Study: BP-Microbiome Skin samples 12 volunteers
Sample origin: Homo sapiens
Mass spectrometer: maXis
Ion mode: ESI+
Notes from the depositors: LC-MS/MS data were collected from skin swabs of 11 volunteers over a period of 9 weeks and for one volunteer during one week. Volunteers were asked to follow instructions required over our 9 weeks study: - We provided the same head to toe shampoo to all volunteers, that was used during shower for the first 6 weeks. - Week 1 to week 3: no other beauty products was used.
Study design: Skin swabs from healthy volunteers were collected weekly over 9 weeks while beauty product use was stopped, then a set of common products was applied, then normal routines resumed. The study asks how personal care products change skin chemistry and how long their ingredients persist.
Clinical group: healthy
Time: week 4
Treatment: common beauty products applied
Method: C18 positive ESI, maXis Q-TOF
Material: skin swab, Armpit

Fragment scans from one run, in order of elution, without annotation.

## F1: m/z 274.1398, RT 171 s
274.1400/100, 272.1824/19, 272.1144/26, 258.1296/26, 257.1469/27, 256.2264/21, 256.1628/15, 250.0434/16, 219.0824/17, 215.1283/23, 205.0246/22, 176.0871/24, 173.0771/24, 90.0666/24

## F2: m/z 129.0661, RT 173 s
129.0647/100, 84.0796/9

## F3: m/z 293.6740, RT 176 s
285.1582/60, 276.0636/54, 271.1488/62, 252.9468/53, 233.0658/53, 232.1321/59, 210.1182/100, 188.1033/63, 177.1107/64, 166.0894/61, 139.0530/54, 133.0887/92, 89.0584/51, 87.0214/50

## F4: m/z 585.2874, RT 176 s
585.2876/100, 583.3016/17, 570.3172/11, 559.5306/13, 514.0194/15, 412.2019/12, 343.1096/13, 341.0617/12, 327.0310/11, 257.0640/13, 186.0827/11, 156.0731/11, 131.9091/13, 111.0819/12

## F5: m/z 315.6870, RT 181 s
307.1747/39, 296.0620/46, 263.1456/43, 210.1177/74, 200.1243/39, 188.1057/77, 177.1166/39, 166.0854/40, 149.0583/61, 144.0799/44, 133.0832/82, 124.0769/43, 99.9907/43, 89.0612/100

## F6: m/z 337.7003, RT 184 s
329.1838/96, 318.7017/27, 307.1679/27, 232.1262/48, 217.1009/26, 210.1196/30, 207.0518/27, 188.1014/30, 177.1118/40, 166.0893/100, 144.0764/45, 133.0883/64, 97.1057/25, 89.0586/96

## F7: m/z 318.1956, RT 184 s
296.2025/17, 221.1346/15, 199.1204/15, 195.0446/16, 177.1123/56, 162.0251/25, 155.0987/16, 134.1262/17, 133.0858/24, 124.0819/25, 108.0937/17, 102.0667/35, 89.0607/100, 80.0543/15

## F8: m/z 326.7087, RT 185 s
318.6931/53, 318.3469/37, 318.1943/33, 286.2799/34, 243.1527/35, 239.1597/36, 230.1496/39, 221.1353/70, 199.1260/36, 177.1109/100, 166.0926/42, 133.0878/77, 124.0814/33, 89.0592/81

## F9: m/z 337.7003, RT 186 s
329.1878/94, 319.7032/39, 318.6931/41, 227.1228/37, 210.1162/61, 188.1052/100, 176.1003/41, 175.0941/39, 171.0329/35, 166.0907/35, 144.0766/38, 133.0844/43, 90.0798/34, 89.0597/74

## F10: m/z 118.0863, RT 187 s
118.0858/100, 74.8735/7

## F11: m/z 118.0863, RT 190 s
118.0859/100, 99.9728/14

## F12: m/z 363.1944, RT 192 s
363.1925/49, 330.1346/30, 221.1419/24, 220.0809/26, 195.1027/24, 185.1526/39, 179.0450/26, 177.1114/39, 163.0939/32, 133.0852/73, 130.0459/24, 125.0820/23, 109.1004/53, 89.0600/100

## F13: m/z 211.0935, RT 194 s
211.0915/100, 204.9589/25, 195.1276/21, 193.1389/22, 193.1030/16, 183.1493/27, 168.9566/22, 158.0210/20, 150.0917/12, 143.9924/15, 135.0785/21, 105.0340/17, 98.0560/23, 89.0600/18

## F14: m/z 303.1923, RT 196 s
286.1621/38, 285.1800/57, 243.0240/29, 192.1128/31, 191.1057/34, 181.1267/37, 156.1358/31, 149.0828/31, 147.0802/46, 137.0566/31, 130.0511/100, 129.0632/73, 127.0013/29, 125.1354/44

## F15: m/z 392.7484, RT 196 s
391.1808/28, 384.7361/31, 384.2364/36, 368.9831/32, 309.0625/29, 240.0889/28, 233.0750/33, 221.1361/35, 199.1250/51, 197.0820/30, 179.1230/30, 155.0962/34, 133.0842/59, 89.0582/100

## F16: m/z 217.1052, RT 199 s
217.1053/100, 204.8538/33, 183.1037/25, 177.9808/5, 157.0854/21

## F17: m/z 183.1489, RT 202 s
183.1463/100, 165.0981/19, 159.9698/23, 156.1377/64, 156.0583/19, 150.0164/18, 141.9599/24, 127.1112/26, 125.0332/19, 123.0804/21, 108.9490/22, 100.0762/17, 96.9354/18, 88.9326/18

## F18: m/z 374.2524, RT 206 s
374.2499/100, 357.1356/11, 313.2106/10, 297.1679/20, 207.0448/11, 199.1700/12, 196.9313/10, 195.1347/12, 145.0504/24, 144.1000/12, 135.1156/12, 109.0589/10, 99.0797/23, 97.0651/12

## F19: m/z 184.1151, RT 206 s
184.1143/59, 163.1174/29, 161.0988/100, 156.1369/51, 155.1060/28, 145.1049/36, 144.0985/30, 143.0867/59, 142.9625/48, 130.9656/30, 99.0606/27, 97.9703/37, 95.0152/32, 81.0686/29

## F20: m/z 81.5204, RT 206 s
76.8839/100

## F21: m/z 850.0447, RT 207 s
850.0571/21, 813.9185/17, 807.9954/100, 749.1132/19, 742.0244/20, 705.8917/18, 664.3437/16, 603.8030/19, 412.9249/21, 381.9560/21, 369.1857/17, 193.0895/18, 181.0224/17, 124.0438/16

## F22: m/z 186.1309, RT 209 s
186.1278/53, 181.9528/36, 163.1138/100, 162.1007/51, 162.0070/45, 145.9899/56, 143.9888/38, 143.0909/40, 140.9942/38, 140.1528/35, 125.0554/40, 123.0825/36, 121.0707/40, 97.9892/58

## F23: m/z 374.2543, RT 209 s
374.2519/100, 360.1851/27, 341.1866/22, 331.9022/29, 320.0089/30, 318.1093/31, 305.1783/28, 301.0977/25, 259.1367/30, 212.8688/21, 194.9918/22, 187.1445/23, 174.1222/29, 145.0546/38

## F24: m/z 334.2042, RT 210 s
332.3041/77, 332.2027/100, 315.1484/74, 289.0883/85, 277.2175/92, 270.1864/73, 233.2236/88, 221.1232/78, 213.1884/92, 195.1666/86, 171.1186/84, 167.0680/92, 137.1310/74, 94.0333/89

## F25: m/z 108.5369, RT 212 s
98.5134/100, 97.5253/25, 87.3499/13, 86.0247/47

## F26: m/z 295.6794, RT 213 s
294.1543/59, 278.0986/59, 257.2935/56, 253.1523/68, 249.1859/50, 239.1503/47, 237.0063/51, 207.1641/100, 206.1418/49, 177.0882/72, 164.9320/50, 162.0294/56, 145.0115/58, 135.1479/58

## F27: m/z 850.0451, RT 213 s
850.0514/28, 850.0375/48, 808.9965/30, 807.9952/100, 753.0897/29, 544.0839/27, 543.9598/28, 537.2015/28, 381.1519/27, 369.9306/29, 319.9341/48, 223.0963/29, 212.9732/33, 162.9670/28

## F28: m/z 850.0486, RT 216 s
850.0411/56, 808.9965/36, 808.0021/100, 696.0074/23, 581.9882/22, 548.8051/22, 539.0923/24, 487.1801/22, 323.0207/22, 227.9203/26, 223.0963/27, 219.0971/27, 182.0803/23, 177.9835/28

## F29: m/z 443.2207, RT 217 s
443.2174/69, 425.2144/22, 330.1188/38, 329.1147/100, 266.1920/19, 237.0797/22, 208.0781/36, 203.0454/24, 200.0736/20, 189.0283/35, 157.1153/24, 139.0184/27, 133.0852/21, 130.0459/21

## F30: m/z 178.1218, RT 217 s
178.1201/100, 149.0974/35, 91.0540/37

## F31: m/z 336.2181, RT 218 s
336.2183/43, 303.2158/34, 299.2068/35, 267.0554/39, 234.9268/41, 214.1875/36, 213.2024/38, 213.1821/100, 209.0805/40, 179.1789/45, 163.1574/35, 140.1292/36, 101.0590/35, 97.1076/34

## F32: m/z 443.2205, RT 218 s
443.2191/100, 441.3966/17, 422.1614/17, 421.0553/20, 340.1921/16, 330.1144/27, 329.1662/18, 329.1126/95, 227.0927/18, 226.0872/20, 172.1342/16, 162.0193/18, 153.0530/20, 115.0748/20

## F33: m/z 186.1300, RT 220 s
186.1326/56, 181.1186/41, 169.0912/39, 164.1212/38, 163.9430/31, 163.1159/100, 162.0168/32, 161.1072/39, 146.1090/35, 145.1073/26, 143.9935/23, 114.9555/33, 111.0610/20, 110.0264/46

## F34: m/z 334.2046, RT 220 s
334.2053/84, 317.1455/79, 313.1191/70, 267.2017/97, 221.1085/71, 214.1876/64, 197.1099/72, 195.1766/61, 163.1143/67, 162.0219/100, 150.0675/91, 113.0558/62, 99.0784/71, 95.0839/88

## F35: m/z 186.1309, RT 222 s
181.9543/19, 181.1227/22, 163.1128/100, 163.0508/29, 162.0067/25, 145.1076/58, 141.9352/27, 128.0992/36, 127.9642/20, 127.0954/31, 123.0781/22, 108.0792/24, 99.0626/35, 99.0468/26

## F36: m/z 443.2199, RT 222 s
443.2197/98, 349.0338/29, 331.1334/72, 329.1178/100, 307.0877/27, 299.1210/30, 288.0956/27, 271.0923/27, 270.0754/33, 267.0685/31, 256.9748/32, 173.1346/28, 170.1230/34, 130.0527/26

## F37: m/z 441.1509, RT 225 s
441.1463/77, 330.1226/43, 329.1145/100, 327.0885/46, 319.1808/66, 277.0322/42, 269.2201/49, 250.0622/43, 246.9130/43, 243.0487/46, 227.0897/51, 202.1118/56, 113.0326/55, 97.0665/53

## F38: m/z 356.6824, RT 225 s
334.1367/78, 299.0969/84, 298.1110/94, 273.1483/75, 259.1590/76, 198.1131/66, 185.1402/67, 184.0680/81, 179.0432/69, 161.1324/100, 151.0724/82, 149.1192/100, 137.1287/72, 97.0117/70

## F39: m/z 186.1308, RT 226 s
186.1298/50, 183.1171/24, 181.1263/36, 176.0237/27, 169.0833/27, 165.1158/27, 163.1140/100, 161.9687/25, 145.1019/26, 139.1121/31, 133.9650/36, 127.0985/33, 125.9840/26, 109.1004/38

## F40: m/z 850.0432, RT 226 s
850.0377/25, 807.9996/100, 543.9598/25, 523.9485/23, 513.2443/24, 451.9415/30, 447.9736/27, 441.1752/25, 363.8877/23, 267.9917/26, 249.9238/27, 221.1616/24, 181.9515/27, 164.9218/25

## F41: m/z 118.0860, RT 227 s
118.0863/100, 101.0209/16

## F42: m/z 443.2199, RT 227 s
443.2158/100, 387.2223/28, 331.1254/34, 329.1125/38, 309.1147/28, 265.1798/78, 258.2508/29, 200.0794/29, 179.0484/33, 176.0632/31, 170.1162/31, 159.0748/29, 149.0924/27, 141.0814/30

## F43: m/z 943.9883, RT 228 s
943.9971/100, 938.3751/11, 664.9530/15, 651.3166/13, 626.1328/11, 575.1791/13, 549.2102/12, 528.0627/10, 458.1794/12, 421.1816/11, 301.1113/10, 287.0538/10, 260.9027/11, 153.0358/13

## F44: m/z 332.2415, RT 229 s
332.2434/100, 327.1891/15, 315.1378/18, 289.0714/21, 289.0274/15, 212.1327/15, 195.1749/15, 189.0310/16, 162.0192/19, 153.1219/17, 149.0601/20, 145.0450/18, 144.0984/20, 123.0803/17

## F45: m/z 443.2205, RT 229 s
443.2171/100, 396.9802/24, 331.1282/35, 296.9451/20, 261.1886/22, 223.1408/21, 184.0463/21, 181.1105/22, 168.0381/20, 159.1125/26, 135.1156/21, 133.0646/25, 118.0018/26, 99.0416/21

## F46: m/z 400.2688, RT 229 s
400.2674/100, 398.2685/11, 384.1889/12, 353.9531/12, 349.2008/12, 251.1258/14, 231.0006/16, 206.1561/11, 197.1528/14, 183.0445/13, 170.0955/15, 153.1145/13, 107.0545/14, 81.0828/15

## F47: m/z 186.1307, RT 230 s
186.1322/58, 181.1380/21, 181.1224/34, 165.1184/19, 163.1153/100, 163.0000/19, 145.1057/40, 143.9935/19, 143.9619/37, 140.1104/20, 129.0706/20, 127.0919/33, 111.0483/33, 86.0985/20

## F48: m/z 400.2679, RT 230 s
400.2679/100, 397.0911/11, 349.1822/11, 338.9246/11, 296.0312/14, 277.9427/13, 227.9172/13, 215.1894/12, 197.1544/12, 183.1010/13, 151.0406/12, 125.0331/12, 95.0810/16, 85.0264/13

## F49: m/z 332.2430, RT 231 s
332.2399/100, 281.2200/19, 273.2106/26, 212.0139/38, 199.1552/46, 196.1119/31, 193.0037/37, 181.0356/35, 167.0654/31, 162.0294/23, 153.1293/38, 149.0665/42, 145.0483/31, 85.0265/42

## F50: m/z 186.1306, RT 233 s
186.1297/48, 181.9543/12, 181.1267/25, 164.1131/27, 163.1157/100, 163.0153/24, 162.0017/51, 160.0568/25, 156.8837/22, 146.1124/26, 145.1041/57, 118.1077/8, 99.0606/25, 77.0059/24

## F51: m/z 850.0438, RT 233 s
850.0468/23, 819.1613/20, 807.9933/100, 543.9668/24, 433.9278/28, 370.1296/21, 301.1115/21, 297.9189/19, 294.1293/22, 281.2269/21, 227.9263/18, 225.0782/25, 177.0936/23, 176.0370/24

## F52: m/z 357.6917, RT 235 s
357.6894/19, 269.1730/20, 258.1107/13, 185.0764/11, 184.0728/100, 179.1430/11, 179.0477/25, 162.0213/26, 152.1533/8, 151.1468/17, 147.1184/9, 116.0159/12, 104.1066/9, 95.0876/13

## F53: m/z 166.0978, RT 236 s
166.0957/100, 162.0092/29, 151.0977/45, 143.9969/61, 125.9839/39, 125.0823/53, 124.0863/42, 121.0991/30, 121.0816/22, 120.0854/36, 84.9569/41, 82.0289/62

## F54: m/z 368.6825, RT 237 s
368.6824/100, 367.1447/34, 323.1456/31, 317.6660/39, 308.9925/39, 280.1676/46, 274.8164/36, 202.1710/32, 198.1270/34, 184.0735/69, 165.1261/33, 116.0128/34, 107.0853/39, 81.0703/41

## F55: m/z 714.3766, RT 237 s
714.3785/100, 696.3534/13, 663.9077/13, 627.1578/13, 452.7152/13, 362.1946/13, 299.0245/13, 284.1143/14, 260.0782/13, 253.0827/15, 206.1047/14, 184.0737/46, 158.9094/14, 104.1061/28

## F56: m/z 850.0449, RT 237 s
850.0438/32, 847.9767/18, 808.9950/25, 808.0004/100, 558.1066/21, 472.5403/18, 392.8796/23, 387.6566/20, 349.9590/21, 344.2777/19, 317.9317/35, 256.9013/20, 237.9191/18, 225.9348/21

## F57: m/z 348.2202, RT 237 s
322.1245/93, 313.2526/70, 312.2164/82, 311.2224/100, 309.1218/75, 306.0434/72, 277.1446/95, 261.0151/100, 249.1482/87, 191.1743/95, 175.8523/93, 172.1185/77, 148.1231/80, 120.9853/85

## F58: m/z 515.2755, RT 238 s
515.2717/100, 512.2450/57, 416.0245/53, 395.1287/44, 373.9521/42, 335.2057/43, 250.1564/76, 231.1366/41, 219.1853/53, 210.0070/61, 195.9561/42, 193.1031/71, 173.1371/45, 123.0780/56

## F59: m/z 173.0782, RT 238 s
173.0773/100, 156.0780/26, 155.0664/19, 150.0105/52, 148.9906/23, 133.9650/26, 131.9297/31, 131.0885/28, 74.9612/49

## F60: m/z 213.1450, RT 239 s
213.1454/100, 195.1213/95, 195.0777/69, 177.0988/93, 167.0141/89, 162.0041/62, 107.0751/100, 99.0724/80, 97.0645/91, 93.0682/84, 75.8952/11

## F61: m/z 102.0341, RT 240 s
99.5312/58, 88.0237/100, 87.6326/36, 79.0215/48

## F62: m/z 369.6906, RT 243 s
369.6946/34, 284.3191/16, 281.1738/15, 280.8904/13, 258.1070/13, 239.1474/15, 200.0204/14, 193.0840/16, 185.0780/15, 184.0736/100, 162.0203/25, 147.0800/12, 118.0106/12, 94.9164/14

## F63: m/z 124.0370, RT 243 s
124.0348/88, 106.0737/100

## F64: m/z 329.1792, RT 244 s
327.1460/100, 310.2029/83, 231.0975/83, 230.0591/80, 210.1253/85, 192.1404/76, 187.0167/82, 175.0756/93, 143.0743/79, 137.0985/70, 130.0518/94, 128.0812/80, 124.0437/73, 104.1105/89

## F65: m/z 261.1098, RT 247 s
261.1102/100, 253.8075/7, 241.1959/10, 235.9883/11, 225.1497/4, 217.1565/10, 207.1821/5, 175.1413/8, 170.0852/9, 163.0051/10, 162.0118/4, 137.8303/7, 132.1010/8, 120.0797/8

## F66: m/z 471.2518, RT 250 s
471.2472/100, 453.3123/25, 359.1638/31, 357.1502/30, 294.2113/26, 293.2138/34, 275.1266/26, 237.1442/28, 186.9788/26, 175.0783/28, 164.9187/49, 161.1376/27, 145.0619/28, 102.0707/32

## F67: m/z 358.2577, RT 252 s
358.2594/100, 342.2706/19, 319.1097/18, 287.1617/22, 184.0714/19, 180.1354/24, 179.1470/27, 166.0496/20, 162.0244/38, 156.1476/27, 155.1432/20, 144.0150/21, 109.1067/21, 95.0869/27

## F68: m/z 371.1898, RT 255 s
353.1712/48, 318.1801/42, 274.2205/47, 273.2207/40, 256.2142/54, 255.2107/62, 184.0732/100, 171.1239/71, 162.0245/50, 161.1282/76, 144.0112/43, 121.1018/40, 116.0129/40, 95.0888/45

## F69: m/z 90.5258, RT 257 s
90.5238/51, 88.3113/21, 88.2646/25, 88.0232/100, 87.7090/26, 79.0163/41

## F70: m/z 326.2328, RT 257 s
309.3039/85, 285.2819/81, 280.0648/62, 269.1094/62, 268.1646/58, 267.1615/78, 243.1543/100, 222.0674/69, 209.1124/74, 153.0925/65, 140.0752/68, 123.0804/92, 85.0289/100, 81.0722/74

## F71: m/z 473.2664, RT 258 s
473.2654/100, 471.2479/30, 455.2669/13, 295.2239/30, 259.2072/20, 197.1463/12, 179.0527/11, 163.1144/12, 162.0359/14, 161.0922/21, 151.1116/17, 145.1029/11, 135.1250/11, 122.1044/10

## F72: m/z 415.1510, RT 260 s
415.1532/23, 393.1833/33, 354.1852/23, 302.1420/27, 274.2224/100, 257.2266/23, 256.2124/33, 255.2152/48, 252.1319/29, 239.1996/23, 148.1160/28, 129.0910/24, 126.0711/29, 104.1275/24

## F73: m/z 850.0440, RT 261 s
829.2912/37, 809.0298/44, 808.0032/100, 807.8218/33, 629.2209/37, 511.2830/34, 451.9587/34, 450.9788/34, 417.7416/41, 346.9683/33, 279.0244/42, 245.9332/54, 164.9230/34, 96.9158/33

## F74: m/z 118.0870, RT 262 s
118.1358/6, 118.0865/100, 118.0602/17, 117.0709/20

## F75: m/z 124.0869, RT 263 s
124.0873/100, 94.8834/7

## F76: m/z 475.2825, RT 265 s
475.2881/100, 473.2675/37, 373.2607/17, 297.2386/31, 296.2279/18, 279.2290/26, 278.2280/27, 243.2130/21, 179.0484/43, 163.1102/18, 162.0208/20, 161.0921/18, 152.0048/20, 145.0618/20

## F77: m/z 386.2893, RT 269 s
386.2899/100, 295.1917/58, 267.1937/53, 249.1858/39, 216.9689/36, 190.1778/38, 189.1633/61, 157.0480/38, 143.0623/50, 139.1121/86, 135.0753/36, 133.0966/36, 107.0863/38, 93.0662/39

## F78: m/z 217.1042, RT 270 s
217.1061/100, 200.9829/25, 188.1247/33, 184.2298/24, 184.1785/18, 181.1507/32, 176.9903/38, 173.1162/49, 158.1536/69, 139.0723/33, 107.0833/43, 99.9827/32, 92.0507/35, 90.0552/26

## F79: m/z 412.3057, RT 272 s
410.2912/60, 285.0803/36, 251.1290/43, 203.9784/35, 191.1785/41, 191.0672/40, 175.1256/54, 173.1320/43, 167.1066/45, 149.1362/45, 135.0833/36, 107.0833/39, 95.0830/54, 93.0695/100

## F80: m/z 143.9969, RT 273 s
140.9517/42, 140.0257/57, 125.0198/42, 122.0208/35, 121.9678/74, 111.0368/62, 104.0118/40, 103.0556/51, 102.9684/57, 102.0667/65, 102.0526/48, 101.0670/30, 100.0304/52, 84.9580/100

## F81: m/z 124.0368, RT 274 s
124.0377/65, 82.0271/79, 81.9462/29, 77.1106/100

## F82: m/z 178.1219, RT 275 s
178.1201/87, 161.0668/29, 133.0990/30, 119.0467/100, 118.0904/36

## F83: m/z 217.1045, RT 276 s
217.1032/100, 195.1306/33, 170.0930/17, 158.0162/15, 134.0962/22, 130.0459/25, 121.0247/18, 114.0599/19, 90.9744/16, 79.9164/32

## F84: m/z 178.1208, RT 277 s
143.9984/51, 119.0494/72, 91.0541/100, 89.0582/66

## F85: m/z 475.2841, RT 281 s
475.2832/100, 459.2738/42, 432.2855/41, 415.2345/43, 339.0602/43, 293.9589/36, 279.2271/44, 251.1196/44, 243.2129/37, 213.9026/37, 197.1518/39, 185.0835/50, 135.1156/41, 99.0863/45

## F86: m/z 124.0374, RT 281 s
124.0373/79, 112.0078/10, 82.0236/100

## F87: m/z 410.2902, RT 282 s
410.2879/100, 402.2855/13, 396.2955/14, 353.2206/11, 343.1501/15, 331.2107/13, 266.3121/14, 249.1891/15, 221.0759/14, 213.0719/18, 173.1555/13, 135.1179/18, 135.0786/17, 99.0804/17

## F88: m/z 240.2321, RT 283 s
240.2331/100, 200.1356/10, 199.0992/4, 183.1725/10, 165.1619/5, 162.0649/7, 151.1115/6, 140.0963/6, 133.0881/8, 123.0781/8, 121.1013/6, 98.9736/7, 95.0850/7, 80.9469/4

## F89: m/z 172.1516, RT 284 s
172.1515/100, 170.1553/9, 157.1428/9, 156.1408/20, 143.1171/8, 142.1243/11, 130.9748/11, 128.1053/15, 126.0935/10, 122.0896/15, 114.0918/10, 100.0742/8, 98.9894/8, 97.0979/8

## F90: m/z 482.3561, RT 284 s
482.3560/87, 461.3424/29, 411.1413/30, 366.2812/71, 365.2774/100, 344.3001/25, 308.2718/35, 307.2719/43, 242.2437/26, 240.2333/77, 199.1217/39, 180.0555/31, 127.0551/33, 126.0497/28

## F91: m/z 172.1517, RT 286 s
172.1525/100, 170.1734/11, 168.1421/29, 161.1249/12, 156.1390/18, 154.1248/13, 143.1195/12, 143.0814/10, 142.1217/38, 140.1070/12, 132.0028/11, 128.1090/46, 114.0908/31, 100.0753/20
